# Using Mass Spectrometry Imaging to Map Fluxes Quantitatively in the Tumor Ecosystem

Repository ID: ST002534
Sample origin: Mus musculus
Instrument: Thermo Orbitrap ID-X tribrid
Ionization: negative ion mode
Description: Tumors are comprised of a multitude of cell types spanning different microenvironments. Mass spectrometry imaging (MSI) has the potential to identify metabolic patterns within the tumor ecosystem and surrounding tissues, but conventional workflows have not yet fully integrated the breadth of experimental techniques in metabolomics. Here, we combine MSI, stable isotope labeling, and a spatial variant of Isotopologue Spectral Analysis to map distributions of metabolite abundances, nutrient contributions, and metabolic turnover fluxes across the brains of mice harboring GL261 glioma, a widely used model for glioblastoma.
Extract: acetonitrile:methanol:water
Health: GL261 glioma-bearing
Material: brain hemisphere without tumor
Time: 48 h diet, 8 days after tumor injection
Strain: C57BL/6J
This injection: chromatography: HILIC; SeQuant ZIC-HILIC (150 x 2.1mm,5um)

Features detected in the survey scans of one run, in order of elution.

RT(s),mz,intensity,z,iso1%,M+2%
835,448.814,4.8e3,-,-,-
835,179.056,2.0e3,-,-,-
835,602.796,1.7e3,-,-,-
837,410.859,7.7e3,-,-,-
837,133.014,6.4e3,-,-,-
837,90.971,5.8e3,-,-,-
837,87.009,5.7e3,-,-,-
837,274.887,4.9e3,-,-,-
837,91.040,4.8e3,-,-,-
837,432.841,4.5e3,-,-,-
837,90.028,4.4e3,-,-,-
837,586.822,3.8e3,-,-,-
837,75.009,3.8e3,-,-,-
837,564.839,3.0e3,-,-,-
837,96.970,2.9e3,-,-,-
837,74.025,2.5e3,-,-,-
837,608.804,2.3e3,-,-,-
837,88.988,2.1e3,-,-,-
837,234.919,2.0e3,-,-,-
837,87.045,1.9e3,-,-,-
837,434.817,1.9e3,-,-,-
837,272.879,1.8e3,-,-,-
839,116.928,2.8e4,-,-,-
839,94.993,1.6e4,-,-,-
839,194.906,1.2e4,-,-,-
839,173.494,5.0e3,-,-,-
839,75.962,3.7e3,-,-,-
839,121.029,3.2e3,-,-,-
839,135.045,2.9e3,-,-,-
839,117.929,2.8e3,-,-,-
839,99.926,1.6e3,-,-,-
841,157.123,5.0e3,-,-,-
841,196.935,4.9e3,-,-,-
841,121.041,4.0e3,-,-,-
841,124.040,2.5e3,-,-,-
841,172.958,2.4e3,-,-,-
841,82.030,1.6e3,-,-,-
843,214.937,1.7e4,-,-,-
843,176.961,6.5e3,-,-,-
843,166.054,6.3e3,-,-,-
843,175.960,5.1e3,-,-,-
843,98.025,4.3e3,-,-,-
843,85.030,3.7e3,-,-,-
843,96.009,3.1e3,-,-,-
843,91.031,2.8e3,-,-,-
843,162.982,2.7e3,-,-,-
843,195.906,2.4e3,-,-,-
843,564.841,2.1e3,-,-,-
843,127.897,1.9e3,-,-,-
843,74.994,1.8e3,-,-,-
845,191.020,1.5e4,1,9,-
845,90.971,5.2e3,-,-,-
845,216.934,2.0e3,-,-,-
845,97.041,1.9e3,-,-,-
845,142.051,1.9e3,-,-,-
845,93.009,1.6e3,-,-,-
847,156.943,9.4e3,-,-,-
847,234.920,5.5e3,-,-,-
847,116.072,1.7e3,-,-,-
849,94.993,2.1e4,-,-,-
849,133.014,6.8e3,-,-,-
849,216.922,4.0e3,-,-,-
849,234.932,2.3e3,-,-,-
849,215.937,2.1e3,-,-,-
851,118.009,2.6e3,-,-,-
851,115.040,1.9e3,-,-,-
851,155.002,1.7e3,-,-,-
853,173.495,5.3e3,-,-,-
853,134.047,4.8e3,-,-,-
853,98.025,3.8e3,-,-,-
853,162.982,1.9e3,-,-,-
853,549.853,1.9e3,-,-,-
853,116.035,1.6e3,-,-,-
857,92.025,3.7e3,-,-,-
857,96.960,2.3e3,-,-,-
861,116.072,2.2e3,-,-,-
861,127.897,1.9e3,-,-,-
861,88.988,1.8e3,-,-,-
863,234.936,3.4e4,-,-,-
863,94.993,3.4e4,-,-,-
863,101.024,2.5e4,-,-,-
863,374.879,1.3e4,-,-,-
863,95.980,8.8e3,-,-,-
863,83.025,7.8e3,-,-,-
863,88.040,7.3e3,-,-,-
863,87.009,6.7e3,-,-,-
863,166.054,6.4e3,-,-,-
863,98.025,5.6e3,-,-,-
863,396.861,5.1e3,-,-,-
863,75.009,4.4e3,-,-,-
863,125.900,4.1e3,-,-,-
863,124.040,4.1e3,-,-,-
863,138.935,4.0e3,-,-,-
863,166.957,3.9e3,-,-,-
863,121.029,3.5e3,-,-,-
863,148.040,3.1e3,-,-,-
863,96.009,2.7e3,-,-,-
863,116.035,2.6e3,-,-,-
863,120.972,2.5e3,-,-,-
863,82.030,2.4e3,-,-,-
863,97.041,2.4e3,-,-,-
863,111.020,2.1e3,-,-,-
863,142.051,2.0e3,-,-,-
863,109.041,2.0e3,-,-,-
863,129.056,1.9e3,-,-,-
863,102.020,1.8e3,-,-,-
865,157.123,5.9e3,-,-,-
865,96.970,3.6e3,-,-,-
865,80.965,3.0e3,-,-,-
865,74.025,2.5e3,-,-,-
867,234.920,5.1e3,-,-,-
867,216.922,3.1e3,-,-,-
867,101.023,2.8e3,-,-,-
867,162.982,2.1e3,-,-,-
869,99.020,4.4e3,-,-,-
869,102.056,3.3e3,-,-,-
869,96.960,2.9e3,-,-,-
869,127.015,1.9e3,-,-,-
869,94.001,1.8e3,-,-,-
871,166.054,6.6e3,-,-,-
871,154.960,3.2e3,-,-,-
871,120.972,2.8e3,-,-,-
871,179.056,2.3e3,-,-,-
871,135.045,2.3e3,-,-,-
871,129.056,2.1e3,-,-,-
871,86.025,1.8e3,-,-,-
871,127.897,1.6e3,-,-,-
873,92.022,1.0e4,1,11,21
873,175.960,5.0e3,-,-,-
873,91.031,2.8e3,-,-,-
873,97.041,2.3e3,-,-,-
873,162.982,2.0e3,-,-,-
873,169.098,1.7e3,-,-,-
873,77.970,1.7e3,-,-,-
875,98.025,4.5e3,-,-,-
877,99.926,5.6e3,-,-,-
877,117.929,3.6e3,-,-,-
879,83.025,6.3e3,-,-,-
879,100.040,2.2e3,-,-,-
881,176.961,6.3e3,-,-,-
881,75.962,3.5e3,-,-,-
881,130.087,3.2e3,-,-,-
881,127.015,2.1e3,-,-,-
881,105.044,1.8e3,-,-,-
883,166.054,6.4e3,-,-,-
883,144.975,6.3e3,-,-,-
883,175.960,5.6e3,-,-,-
883,98.025,5.0e3,-,-,-
883,91.040,4.1e3,-,-,-
883,125.900,4.1e3,-,-,-
883,121.041,3.9e3,-,-,-
883,82.030,2.2e3,-,-,-
883,88.988,1.7e3,-,-,-
885,157.949,3.8e3,-,-,-
885,135.045,2.4e3,-,-,-
885,549.850,1.9e3,-,-,-
885,116.035,1.8e3,-,-,-
887,216.922,2.2e3,-,-,-
887,114.936,1.9e3,-,-,-
889,76.970,2.9e4,-,-,-
889,75.962,3.6e3,-,-,-
889,74.025,2.5e3,-,-,-
889,172.970,2.1e3,-,-,-
891,94.993,3.0e4,-,-,-
891,87.009,6.5e3,-,-,-
891,99.020,3.9e3,-,-,-
891,80.965,2.9e3,-,-,-
891,120.972,2.5e3,-,-,-
893,166.054,6.8e3,-,-,-
893,175.960,5.7e3,-,-,-
893,96.960,2.7e3,-,-,-
893,102.056,2.4e3,-,-,-
893,179.056,2.1e3,-,-,-
893,724.831,1.9e3,-,-,-
895,74.994,2.1e3,-,-,-
895,129.056,1.8e3,-,-,-
897,76.969,4.7e3,-,-,-
897,572.824,2.8e3,-,-,-
897,234.932,2.0e3,-,-,-
897,472.858,1.7e3,-,-,-
899,94.001,2.4e3,-,-,-
899,118.009,2.3e3,-,-,-
900,144.975,6.6e3,-,-,-
900,157.123,4.8e3,-,-,-
900,74.025,2.6e3,-,-,-
900,96.970,2.6e3,-,-,-
900,117.019,2.6e3,-,-,-
900,114.936,2.1e3,-,-,-
900,111.020,2.0e3,-,-,-
902,95.980,7.8e3,-,-,-
902,166.054,7.2e3,-,-,-
902,98.025,6.1e3,-,-,-
902,91.040,5.7e3,-,-,-
902,90.028,4.7e3,-,-,-
902,130.087,3.3e3,-,-,-
902,93.009,2.3e3,-,-,-
904,133.014,7.1e3,-,-,-
904,125.900,5.1e3,-,-,-
904,154.960,3.4e3,-,-,-
904,172.958,2.9e3,-,-,-
904,127.897,2.2e3,-,-,-
906,116.928,2.9e4,-,-,-
906,194.906,2.5e4,-,-,-
906,274.882,1.1e4,-,-,-
906,99.926,7.9e3,-,-,-
906,176.961,5.9e3,-,-,-
906,134.047,5.2e3,-,-,-
906,107.934,4.8e3,-,-,-
906,121.029,4.5e3,-,-,-
906,178.051,4.0e3,-,-,-
906,154.947,3.5e3,-,-,-
906,102.056,3.0e3,-,-,-
906,272.883,2.5e3,-,-,-
906,97.041,2.5e3,-,-,-
906,239.140,2.1e3,-,-,-
906,86.025,2.0e3,-,-,-
906,232.925,1.7e3,-,-,-
908,87.009,6.7e3,-,-,-
908,572.811,3.5e3,-,-,-
908,91.031,2.6e3,-,-,-
908,748.788,1.6e3,-,-,-
910,76.970,3.2e4,-,-,-
910,94.980,2.0e4,-,-,-
910,85.030,4.9e3,-,-,-
910,121.041,4.4e3,-,-,-
910,148.040,3.8e3,-,-,-
910,88.988,2.1e3,-,-,-
912,83.025,6.4e3,-,-,-
912,154.960,3.2e3,-,-,-
912,124.040,3.0e3,-,-,-
912,120.972,2.5e3,-,-,-
912,94.998,1.7e3,-,-,-
912,170.997,1.6e3,-,-,-
914,173.496,5.2e3,-,-,-
914,117.929,4.7e3,-,-,-
914,172.958,4.0e3,-,-,-
914,195.906,3.5e3,-,-,-
914,96.009,2.4e3,-,-,-
916,116.927,5.0e3,-,-,-
916,96.960,3.1e3,-,-,-
916,102.056,3.0e3,-,-,-
916,115.040,2.0e3,-,-,-
916,97.041,2.0e3,-,-,-
918,157.123,5.3e3,-,-,-
918,127.897,2.4e3,-,-,-
920,96.970,2.9e3,-,-,-
920,594.793,2.4e3,-,-,-
920,560.839,2.1e3,-,-,-
922,548.867,1.3e4,-,-,-
922,526.885,1.0e4,-,-,-
922,350.914,4.2e3,-,-,-
922,218.921,2.5e3,-,-,-
922,550.844,2.5e3,-,-,-
922,350.911,2.2e3,-,-,-
922,550.830,1.9e3,-,-,-
922,390.878,1.8e3,-,-,-
922,234.932,1.8e3,-,-,-
924,105.936,1.4e4,-,-,-
924,93.000,6.8e3,-,-,-
924,144.975,6.5e3,-,-,-
924,90.028,4.1e3,-,-,-
924,96.960,3.3e3,-,-,-
924,124.040,2.9e3,-,-,-
924,172.958,2.9e3,-,-,-
924,256.947,2.7e3,-,-,-
924,94.001,2.4e3,-,-,-
924,388.868,1.9e3,-,-,-
924,548.853,1.8e3,-,-,-
924,452.856,1.8e3,-,-,-
924,724.830,1.8e3,-,-,-
924,746.811,1.6e3,-,-,-
926,166.054,6.9e3,-,-,-
926,114.936,2.6e3,-,-,-
926,88.988,2.2e3,-,-,-
926,117.019,2.1e3,-,-,-
926,129.056,2.1e3,-,-,-
928,88.040,7.1e3,-,-,-
928,97.041,2.3e3,-,-,-
928,216.934,2.2e3,-,-,-
928,96.009,2.2e3,-,-,-
930,91.040,5.5e3,-,-,-
930,75.009,3.9e3,-,-,-
930,154.960,3.0e3,-,-,-
930,142.051,2.5e3,-,-,-
930,111.020,1.8e3,-,-,-
932,76.970,3.4e4,-,-,-
932,98.025,5.7e3,-,-,-
932,155.002,1.7e3,-,-,-
934,90.971,6.3e3,-,-,-
934,176.961,6.3e3,-,-,-
934,114.936,3.1e3,-,-,-
934,200.953,2.2e3,-,-,-
936,87.045,2.6e3,-,-,-
936,74.025,2.5e3,-,-,-
936,74.994,2.5e3,-,-,-
936,352.925,1.9e3,-,-,-
938,99.020,4.0e3,-,-,-
938,130.087,3.4e3,-,-,-
938,594.807,1.8e3,-,-,-
940,94.980,2.0e4,-,-,-
940,93.019,6.2e3,-,-,-
940,102.056,3.3e3,-,-,-
940,97.041,2.1e3,-,-,-
942,83.025,6.5e3,-,-,-
942,96.960,3.8e3,-,-,-
942,127.897,2.9e3,-,-,-
942,116.934,2.1e3,-,-,-
946,133.014,5.8e3,-,-,-
946,560.840,1.9e3,-,-,-
948,107.934,6.6e3,-,-,-
948,118.009,2.2e3,-,-,-
950,125.899,4.3e3,-,-,-
952,88.040,6.3e3,-,-,-
952,157.123,5.1e3,-,-,-
952,114.936,3.5e3,-,-,-
953,90.971,5.2e3,-,-,-
953,172.958,5.2e3,-,-,-
953,88.988,2.7e3,-,-,-
955,133.014,7.5e3,-,-,-
957,154.947,6.5e3,-,-,-
